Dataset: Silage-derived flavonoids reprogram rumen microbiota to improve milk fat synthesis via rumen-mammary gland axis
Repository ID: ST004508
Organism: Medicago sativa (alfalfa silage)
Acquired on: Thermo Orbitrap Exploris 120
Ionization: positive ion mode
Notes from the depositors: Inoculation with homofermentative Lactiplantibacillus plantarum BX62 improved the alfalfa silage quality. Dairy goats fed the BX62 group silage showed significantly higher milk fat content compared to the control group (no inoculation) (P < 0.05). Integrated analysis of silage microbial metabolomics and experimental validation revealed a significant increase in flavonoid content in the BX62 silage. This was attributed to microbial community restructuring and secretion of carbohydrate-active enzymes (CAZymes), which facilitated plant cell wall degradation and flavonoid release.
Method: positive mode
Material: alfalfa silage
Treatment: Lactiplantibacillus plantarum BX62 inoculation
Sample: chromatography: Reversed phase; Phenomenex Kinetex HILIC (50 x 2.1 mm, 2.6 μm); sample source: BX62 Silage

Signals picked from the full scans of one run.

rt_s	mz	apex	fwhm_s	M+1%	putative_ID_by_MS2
224	346.2586	9.1e7	5	20	C18H36NO5+
224	367.1879	3.1e7	5	20
224	959.5206	1.7e7	4	52
224	269.0807	1.4e7	3	17
225	84.0806	1.3e8	3	-
226	235.1690	2.6e7	7	15
226	331.2477	2.4e7	6	20
226	256.2633	1.1e7	4	19
226	973.4998	1.8e7	4	51
226	272.2583	1.5e7	4	16	C16H34NO2+
228	313.2372	1.6e7	7	19
228	347.1828	1.4e7	5	21
228	355.2459	1.3e7	3	20
229	827.4422	1.6e7	3	47
229	349.1985	2.5e7	8	19	C18H30NaO5+
230	102.0912	2.0e7	2	-	C5H12NO+
231	353.2298	1.1e8	6	20
231	295.2266	3.8e7	6	19
231	369.2036	1.4e7	3	19
231	195.1378	1.0e7	4	14	C12H19O2+
231	348.2744	3.9e7	3	20
232	311.2210	3.4e7	7	17
232	84.0807	1.2e8	2	-	C5H10N+
232	253.2161	1.6e7	3	18	C16H29O2+
232	271.2267	1.4e7	3	19	C16H31O3+
232	444.2605	1.3e7	5	26
232	293.2838	1.0e7	3	20
232	235.2055	9.8e6	3	19
232	369.2976	1.5e7	3	22
233	84.0806	1.3e8	8	-	C5H10N+
233	351.2139	2.5e8	7	20
233	302.2690	2.7e7	3	17	C17H36NO3+
233	235.1691	4.2e7	4	16
233	290.2689	1.5e7	3	-
234	446.2762	1.5e7	4	25
234	199.0752	3.8e7	3	14	C13H11O2+
235	365.2661	1.3e7	4	24
235	84.0806	1.3e8	4	-
235	390.3576	3.4e7	3	25	C22H48NO4+
235	331.2478	1.4e7	5	21
236	346.3313	1.6e8	3	22
236	302.3051	3.1e8	3	20
236	291.1954	4.7e7	5	19
236	102.0912	2.4e7	3	-	C5H12NO+
236	367.2817	2.1e7	4	22
236	331.1878	2.1e7	5	21
236	307.1900	1.2e7	3	20
236	85.0759	1.1e7	2	-
236	289.1796	1.1e7	3	19	C18H25O3+
237	258.2790	2.1e7	3	19
237	624.4833	2.0e7	3	40
237	646.5253	1.3e7	3	34
238	316.2840	1.7e9	5	20
238	279.1565	1.4e7	3	13
239	626.4989	2.4e7	4	40
239	628.4786	2.0e7	3	40
239	84.0806	1.2e8	2	-
239	335.1829	1.6e7	3	18
239	658.5254	1.4e7	4	36
239	628.5144	2.3e7	5	40
240	307.1900	1.1e7	4	21
241	277.2160	3.1e7	5	18	C18H29O2+
241	335.2191	4.4e7	6	18	C18H32NaO4+
241	291.1953	3.5e7	3	19
241	309.2060	3.4e7	3	19
241	331.1877	2.9e7	3	21
241	102.0911	2.8e7	2	-	C5H12NO+
241	295.2266	2.6e7	4	22
241	85.0758	1.2e7	3	-
241	84.0806	1.3e8	3	-	C5H10N+
242	430.2810	2.6e7	3	23
242	313.2374	1.4e7	4	19	C18H33O4+
242	280.2633	1.9e7	5	18
242	80.0494	1.2e7	52	-
243	298.2739	4.0e7	4	20
243	337.2350	3.1e7	4	19
243	297.2423	2.0e7	8	21	C18H33O3+
243	355.2456	1.1e7	3	20
244	279.2317	4.1e7	6	19	C18H31O2+
244	102.0912	2.2e7	3	5	C5H12NO+
245	300.2895	1.1e8	4	19
247	318.3000	1.4e8	4	20
248	825.4265	1.6e7	4	49
248	321.2423	2.5e7	4	22
248	102.0912	2.2e7	2	-	C5H12NO+
248	365.2297	2.1e7	8	-
249	379.2453	6.5e7	5	22
249	627.2815	2.0e7	3	40
249	374.2900	1.9e7	4	23	C20H40NO5+
249	459.3833	1.5e7	3	33
250	84.0807	1.2e8	1	-	C5H10N+
251	293.2110	7.8e7	5	20	C18H29O3+
251	328.2482	4.0e7	5	21	C18H34NO4+
251	235.1691	2.7e7	4	17
251	349.1774	2.7e7	4	21
251	643.4183	1.4e7	3	42
251	257.1898	1.2e7	4	18	C18H25O+
251	432.2967	1.2e7	3	26	C23H38N5O3+
251	333.2034	2.6e8	5	20
251	84.0806	1.3e8	1	-	C5H10N+
251	275.2003	9.6e7	5	19	C18H27O2+
251	418.3890	1.3e7	4	26
252	374.3627	5.0e7	4	24
252	313.2373	2.9e7	4	21
252	335.2192	1.0e8	5	20
252	330.3366	8.5e7	4	22	C20H44NO2+
253	277.2160	4.1e7	5	20
253	377.2297	1.1e7	10	22
254	349.1983	1.9e7	3	19
254	84.0806	1.4e8	9	6	C5H10N+
254	102.0912	3.2e7	1	5	C5H12NO+
254	85.0758	1.5e7	2	-
255	291.1953	5.3e7	3	20
255	381.2613	2.4e7	6	21
255	337.2351	7.5e7	4	20
255	315.2528	4.1e7	3	22
255	400.3783	2.8e7	5	25	C24H50NO3+
256	279.2316	6.5e7	3	21
256	356.3521	5.4e7	5	25	C22H46NO2+
256	297.2422	3.0e7	3	20	C18H33O3+
256	569.2758	1.4e7	3	38
258	299.2578	3.1e7	3	21
258	317.2686	1.3e7	3	21
258	295.2266	3.3e7	5	20	C18H31O3+
258	330.2637	2.4e7	5	19
258	317.1721	1.3e7	3	21
258	277.1796	1.1e7	3	17	C17H25O3+
259	943.5257	6.4e7	8	52
259	331.1878	3.7e7	3	18
259	309.2059	2.9e7	3	18
259	319.2265	2.0e7	5	21
259	102.0911	2.3e7	2	-	C5H12NO+
260	322.2739	1.1e7	5	22
260	965.5076	1.2e7	9	-
261	381.2614	2.0e7	5	-
261	102.0912	2.5e7	5	-	C5H12NO+
261	85.0759	1.1e7	2	-
262	443.3885	1.7e7	3	32
262	278.2477	9.9e6	4	-	C18H32NO+
262	311.2216	1.8e7	3	18	C18H31O4+
263	84.0806	1.2e8	4	-	C5H10N+
264	313.2373	1.0e7	3	19
264	331.1878	1.4e7	3	18
264	323.2579	1.4e7	4	21
265	363.2506	1.5e7	6	21
265	339.2507	3.6e7	3	21
265	317.2685	1.4e7	3	19
265	307.2267	1.4e7	4	-	C19H31O3+
265	609.2707	1.4e7	3	42
265	342.2631	1.1e7	4	21
265	281.2473	1.1e7	3	20	C18H33O2+
265	263.2368	1.0e7	3	23
266	347.2191	4.6e7	3	21
266	219.1741	7.7e7	3	16
267	293.2109	2.1e8	4	19	C18H29O3+
267	315.1928	1.8e8	4	20
267	333.2035	4.1e7	3	18
267	325.2735	1.4e7	5	20
267	607.3971	1.1e7	3	38
267	307.2630	1.1e7	4	22
267	331.1670	1.1e7	4	20
267	84.0806	1.3e8	3	-	C5H10N+
267	342.3000	3.5e7	4	23	C20H40NO3+
267	349.2350	1.2e7	5	21
268	277.2159	3.5e8	3	20
268	275.2004	1.1e8	5	20	C18H27O2+
268	553.4250	6.9e7	3	40	C36H57O4+
268	402.3941	1.4e7	5	26
268	381.2622	1.8e7	3	25
268	323.2215	1.2e7	3	21
268	358.3678	3.7e7	5	24	C22H48NO2+
268	335.2579	2.1e7	3	22	C21H35O3+
268	375.2505	1.0e7	3	22
269	84.0806	1.3e8	3	-	C5H10N+
269	102.0912	2.6e7	4	6	C5H12NO+
269	85.0759	1.3e7	3	-
269	819.4498	1.0e7	4	45	C42H68NaO14+
269	797.4679	3.9e7	4	48
269	308.2217	2.4e7	7	20	C18H30NO3+
269	351.2509	1.2e7	3	21
270	305.1659	1.5e8	3	18
270	153.0482	4.3e7	3	8
270	321.1399	1.0e7	3	19
270	213.1058	1.0e7	3	12
271	283.1839	1.5e8	3	18
272	84.0806	1.2e8	4	-	C5H10N+
272	623.2502	1.0e7	3	41	C35H35N4O7+
272	296.2582	1.5e7	3	19	C18H34NO2+
272	102.0911	1.4e7	3	-	C5H12NO+
272	200.2007	1.4e7	3	13
272	280.2632	1.3e7	3	18	C18H34NO+
273	1069.5572	1.1e7	5	61
273	279.2316	1.3e8	3	20	C18H31O2+
273	361.2347	9.8e7	4	21
273	321.2422	4.5e7	4	22	C20H33O3+
273	303.2317	2.7e7	3	20
273	356.2793	2.3e7	4	22	C20H38NO4+
273	281.2109	1.1e7	3	19
274	384.3107	1.6e7	3	20
274	337.2735	2.1e7	5	22
275	337.2372	3.5e7	3	23
275	359.2191	1.7e7	3	21
275	341.2685	1.7e7	4	25
275	319.2257	1.2e7	4	21
275	291.1953	1.2e7	3	22	C18H27O3+
275	179.1428	9.8e6	3	13
276	84.0806	1.2e8	9	-	C5H10N+
276	277.2160	1.0e8	6	19
276	328.2844	1.0e8	3	21	C19H38NO3+
276	317.2085	8.1e7	5	20
276	365.2675	6.8e7	5	21
277	102.0912	2.9e7	2	-	C5H12NO+
277	343.2842	3.1e7	3	22
277	307.2631	2.6e7	3	22
277	325.2736	1.6e7	3	24
277	85.0759	1.1e7	3	-
277	295.2265	1.5e8	5	20	C18H31O3+
277	390.3002	1.8e7	4	27	FA 18:4 amide of leucine, C24H39NO3 [M+H]+
278	367.2840	3.0e7	4	24	C22H39O4+
279	310.2375	1.1e7	5	18	C18H32NO3+
279	102.0911	2.9e7	2	-	C5H12NO+
279	85.0758	1.3e7	3	-
280	358.2948	1.2e7	4	22
280	291.2316	1.1e8	3	20	C19H31O2+
280	329.2085	2.5e7	3	21
280	323.2579	1.7e7	10	21
280	424.3053	1.1e7	4	26	C24H42NO5+
280	279.2316	6.7e7	3	20	C18H31O2+
280	307.2266	6.2e7	3	21	C19H31O3+
280	297.2421	4.8e7	3	19	C18H33O3+
280	275.2003	1.3e7	4	19	C18H27O2+
281	319.2242	5.6e7	3	19
281	383.2790	4.0e7	3	25	C22H39O5+
281	623.2501	1.9e7	3	40
281	423.2716	1.1e7	3	18
281	363.2505	4.3e7	4	21
281	281.2472	6.4e7	3	19	C18H33O2+
281	263.2367	5.4e7	3	18	C18H31O+
281	339.2528	2.7e7	3	21
281	361.2348	1.6e7	3	25
281	245.2261	1.1e7	3	18	C18H29+
282	379.2817	2.8e7	3	24
282	339.2891	3.1e7	3	22
282	116.0704	1.0e7	61	6	C5H9NO2 [M+H]+
282	432.3085	1.3e7	3	26	C24H43NNaO4+
283	607.2545	4.1e8	4	40
283	102.0911	4.2e7	3	5	C5H12NO+
283	85.0758	1.8e7	2	-
283	424.2846	1.1e7	4	28	C27H38NO3+
283	410.3264	1.7e7	3	27	C24H44NO4+
284	392.3158	1.5e7	4	25	FA 18:3 amide of leucine, C24H41NO3 [M+H]+
284	84.0806	1.2e8	3	-
285	345.2997	1.1e7	3	25
285	322.2737	9.6e7	3	22	C20H36NO2+
286	441.3726	2.0e7	3	29	Soyaspongenol C, C30H48O2 [M+H]+
286	293.2474	7.9e7	3	21
287	84.0806	1.1e8	5	-	C5H10N+
287	219.1742	1.5e7	3	16
287	228.2320	9.8e6	3	16	C14H30NO+
287	305.2472	3.4e8	3	22
287	321.2421	2.1e8	3	22	C20H33O3+
287	343.2241	6.1e7	3	23
287	345.2400	3.3e7	3	21
287	275.2004	2.6e7	3	20	C18H27O2+
287	172.1330	2.2e7	5	10	C9H18NO2+
287	366.3001	1.7e7	3	24	C22H40NO3+
287	609.4879	1.0e7	2	43
289	309.2422	5.1e7	3	20	C19H33O3+
289	349.2736	4.1e7	3	24	C22H37O3+
289	429.3726	3.3e7	12	30	C29H49O2+
289	331.2242	1.4e7	4	19
289	364.2844	1.1e7	3	24
289	102.0912	3.1e7	2	-	C5H12NO+
289	85.0759	1.2e7	2	-
290	601.4253	2.3e7	6	-
290	444.3110	1.2e7	3	31
291	621.2708	5.0e7	3	42
291	228.2320	2.4e7	3	15
291	341.3049	2.3e7	3	20	C21H41O3+
291	299.2580	1.9e7	2	21
292	412.3422	3.2e7	3	28	C24H46NO4+
292	283.2630	4.5e7	3	18
292	311.2578	2.2e7	3	19
292	394.3314	2.0e7	4	26
292	325.2737	1.5e7	3	22	C20H37O3+
292	265.2524	1.4e7	3	20	C18H33O+
293	307.2629	4.3e8	3	22
293	549.2493	2.5e8	3	37
293	347.2557	2.2e7	4	20
293	261.2211	1.9e7	3	20
293	667.3124	1.4e7	3	41
293	102.0912	2.3e7	2	-	C5H12NO+
294	319.2631	1.1e7	3	22	C21H35O2+
294	295.2630	9.3e7	3	22
295	368.3158	1.5e7	5	23
295	324.2893	2.4e8	3	22	C20H38NO2+
295	323.2579	1.4e8	4	22
295	345.2399	2.5e7	4	21
295	259.2055	2.5e7	3	18	C18H27O+
295	277.2161	2.0e7	5	19
295	305.2474	1.2e7	7	-
295	336.3259	1.8e7	3	24	C22H41NO [M+H]+
295	393.2999	1.3e7	3	24
296	102.0912	3.1e7	2	-	C5H12NO+
296	352.3209	2.4e7	3	22
297	635.2862	7.8e7	3	40
297	381.2787	1.2e7	3	26	C26H37O2+
297	384.3471	9.8e6	4	23
298	280.2630	6.7e8	3	20
298	559.5196	5.1e7	2	41	C36H67N2O2+
298	325.2735	8.3e7	3	24
298	279.2318	2.2e7	3	26
298	604.5299	1.8e7	2	42	C38H70NO4+
298	347.2556	1.4e7	3	23
299	609.2703	2.7e8	3	40
299	625.2655	4.1e7	2	40
299	102.0911	1.7e7	2	-	C5H12NO+
299	446.3264	1.6e7	3	29	C27H44NO4+
299	321.2785	1.2e7	3	22	C21H37O2+
300	263.2367	7.7e7	5	20
300	651.3174	6.0e7	2	43	C38H43N4O6+
300	245.2261	2.0e7	5	19	C18H29+
300	606.5454	1.5e7	2	41
300	309.2785	4.8e8	2	22	C20H37O2+
300	591.2607	3.0e7	2	-
300	327.2892	2.6e7	2	20
302	594.2531	2.8e7	4	-
302	593.2750	4.2e9	5	39
302	1185.5438	1.7e7	4	70
302	592.2672	1.3e7	5	-
302	615.2564	1.2e7	4	40
304	784.5782	1.7e7	3	47	C40H82NO13+
304	300.2894	1.7e7	2	21	Palmitoylethanolamide, C18H37NO2 [M+H]+
305	297.2785	2.8e7	2	21
305	740.5516	2.3e7	3	45	C38H78NO12+
305	745.5070	1.4e7	3	39
305	307.2630	1.0e7	3	21
306	349.2734	1.2e7	3	24	C22H37O3+
306	696.5251	3.5e7	2	41
306	701.4805	1.7e7	3	37
307	326.3051	1.9e7	2	20
307	323.2942	1.8e7	3	24
307	511.5191	1.2e7	2	37
307	256.2631	5.6e8	2	17
308	652.4992	3.5e7	3	37
308	635.4721	1.1e7	3	32
308	637.3017	4.0e7	3	43
308	537.5348	2.3e7	2	38
308	657.4543	2.1e7	3	35
308	680.5308	9.8e6	3	40	C36H74NO10+
308	327.2890	1.6e7	3	20
309	607.2906	1.2e9	4	41
309	613.4278	3.2e7	2	36
309	608.4724	2.9e7	3	35
309	378.2996	1.2e7	4	26	C23H40NO3+
309	282.2786	1.8e9	4	20	C18H36NO+
309	563.5507	2.6e8	3	39	C36H71N2O2+
309	265.2523	2.8e7	4	19	C18H33O+
309	636.5041	1.5e7	3	38
310	569.4019	2.0e7	3	37
310	564.4471	1.6e7	3	31
310	832.6350	1.1e7	3	51	C42H90NO14+
310	654.1891	1.1e7	3	37
311	610.5764	1.4e7	2	38
311	653.2966	1.3e7	3	46
311	592.4783	1.2e7	3	47
311	311.2942	8.9e7	3	22
311	392.3157	6.4e7	2	28	FA 18:3 amide of leucine, C24H41NO3 [M+H]+
311	600.4170	1.2e7	3	60
312	788.6089	1.7e7	3	41
312	749.3907	1.1e7	2	49
312	535.2694	2.8e9	2	38
312	744.5825	2.1e7	3	42
312	1069.5326	1.2e7	2	77
313	1155.5689	1.0e7	2	80
314	621.3061	1.8e9	4	42
314	700.5565	2.7e7	3	40
315	656.5299	2.4e7	3	39
316	612.5044	2.2e7	3	36
316	863.4942	9.9e6	2	53
317	349.2734	1.1e7	3	26	C22H37O3+
317	568.4270	1.6e8	5	44
317	683.3224	2.5e7	3	47
318	551.4244	1.8e8	4	43
318	635.3225	5.9e7	3	41
318	426.3001	1.5e7	5	31	C27H40NO3+
319	790.4252	1.2e7	4	-
319	549.2858	1.8e8	3	39
320	524.4520	1.6e7	3	31	C28H62NO7+
320	697.3381	1.1e8	3	49
320	789.4217	2.3e7	4	-
320	567.4197	1.5e7	6	-	C40H55O2+
320	709.3384	1.1e7	2	48
321	593.2758	7.7e7	6	40
321	394.3315	4.2e7	3	26
321	480.4259	1.4e7	3	28	C26H58NO6+
321	116.0704	1.2e7	5	5	C5H9NO2 [M+H]+
321	508.4570	1.1e7	3	33
321	331.0811	1.0e7	3	16
321	560.5040	9.8e6	6	35
